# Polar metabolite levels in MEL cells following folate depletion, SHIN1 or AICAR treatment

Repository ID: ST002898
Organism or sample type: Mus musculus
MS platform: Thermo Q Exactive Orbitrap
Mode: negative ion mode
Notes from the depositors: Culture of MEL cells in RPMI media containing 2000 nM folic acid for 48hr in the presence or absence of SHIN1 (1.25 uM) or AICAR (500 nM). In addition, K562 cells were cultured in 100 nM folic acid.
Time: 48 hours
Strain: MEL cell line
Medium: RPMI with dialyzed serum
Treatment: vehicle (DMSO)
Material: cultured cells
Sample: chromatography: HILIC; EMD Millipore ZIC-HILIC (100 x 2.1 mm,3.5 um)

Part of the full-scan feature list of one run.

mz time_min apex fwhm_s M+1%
554.812 17.99 1.5e5 13 -
419.866 17.99 1.5e5 18 -
184.963 17.99 9.8e4 11 -
780.234 17.99 9.5e4 11 -
587.797 18.01 9.0e5 13 25
668.763 18.01 3.3e5 16 -
228.943 18.01 3.3e5 9 -
674.270 18.01 3.2e5 9 56
356.374 18.01 2.9e5 17 -
958.677 18.01 2.1e5 13 -
843.385 18.01 2.1e5 18 -
100.989 18.01 1.4e5 19 -
727.251 18.01 1.3e5 13 138
913.680 18.01 1.2e5 14 -
880.695 18.01 1.1e5 13 -
146.979 18.01 1.1e5 23 -
567.801 18.04 8.1e5 14 -
946.667 18.04 6.3e5 14 15
302.890 18.04 3.8e5 13 -
188.948 18.04 2.5e5 10 -
885.697 18.04 2.4e5 14 -
122.972 18.04 2.4e5 10 -
141.981 18.04 1.8e5 28 -
747.247 18.04 1.3e5 10 87
609.791 18.04 8.2e4 9 -
246.897 18.04 6.7e4 11 -
461.836 18.06 6.5e5 14 -
409.356 18.06 5.4e5 14 -
534.814 18.06 3.3e5 10 -
376.370 18.06 2.6e5 14 -
860.699 18.06 2.4e5 7 -
807.715 18.06 2.2e5 9 -
893.684 18.06 1.4e5 10 -
568.303 18.06 1.1e5 10 -
774.731 18.06 1.1e5 7 -
681.755 18.08 6.0e5 10 16
648.768 18.08 5.7e5 9 23
595.784 18.08 4.9e5 9 30
701.751 18.08 4.0e5 11 27
754.734 18.08 3.9e5 9 -
787.719 18.08 3.3e5 9 -
575.788 18.08 3.3e5 10 30
962.641 18.08 3.1e5 10 -
500.823 18.08 2.8e5 16 -
417.343 18.08 2.1e5 14 -
742.722 18.08 2.0e5 11 -
709.738 18.08 1.9e5 9 50
795.707 18.08 1.5e5 10 -
924.682 18.08 1.4e5 13 -
343.384 18.08 1.1e5 16 -
469.823 18.11 3.2e5 11 -
656.754 18.11 2.9e5 10 -
762.721 18.11 2.2e5 10 -
815.703 18.11 1.6e5 6 -
583.775 18.11 1.5e5 10 -
770.709 18.11 1.5e5 9 -
848.688 18.11 1.3e5 6 -
100.989 18.11 1.2e5 13 -
542.801 18.11 1.2e5 10 -
856.677 18.13 5.2e5 10 -
750.712 18.13 4.4e5 10 15
288.895 18.13 3.3e5 16 -
603.771 18.13 2.8e5 10 31
689.742 18.13 2.8e5 10 -
803.693 18.13 1.2e5 6 -
580.771 18.13 1.2e5 11 -
384.357 18.13 9.2e4 10 -
823.690 18.13 9.0e4 7 -
394.860 18.13 7.6e4 16 -
622.764 18.13 7.2e4 10 -
388.867 18.13 6.5e4 10 -
578.772 18.15 8.5e5 10 -
222.923 18.15 6.9e5 16 -
636.758 18.15 3.5e5 9 29
328.888 18.15 3.3e5 14 -
872.650 18.15 2.9e5 7 -
477.810 18.15 2.7e5 9 34
611.759 18.15 2.4e5 7 51
684.740 18.15 2.0e5 9 -
180.932 18.15 2.0e5 17 -
591.762 18.15 1.6e5 10 -
697.728 18.15 1.6e5 7 -
978.614 18.15 1.6e5 9 -
664.741 18.15 1.6e5 9 -
364.361 18.15 1.4e5 10 -
558.777 18.15 7.7e4 6 -
139.975 18.18 5.9e5 9 -
660.719 18.18 5.3e5 9 14
371.846 18.18 5.2e5 9 34
766.686 18.18 3.4e5 7 -
391.842 18.18 3.2e5 9 25
485.797 18.18 2.2e5 9 28
516.797 18.18 1.9e5 11 -
619.746 18.18 1.6e5 7 41
725.712 18.18 1.6e5 6 -
672.728 18.18 1.5e5 7 -
652.732 18.18 1.4e5 7 -
599.749 18.18 1.4e5 7 -
596.745 18.18 1.3e5 9 -
700.713 18.18 1.3e5 11 -
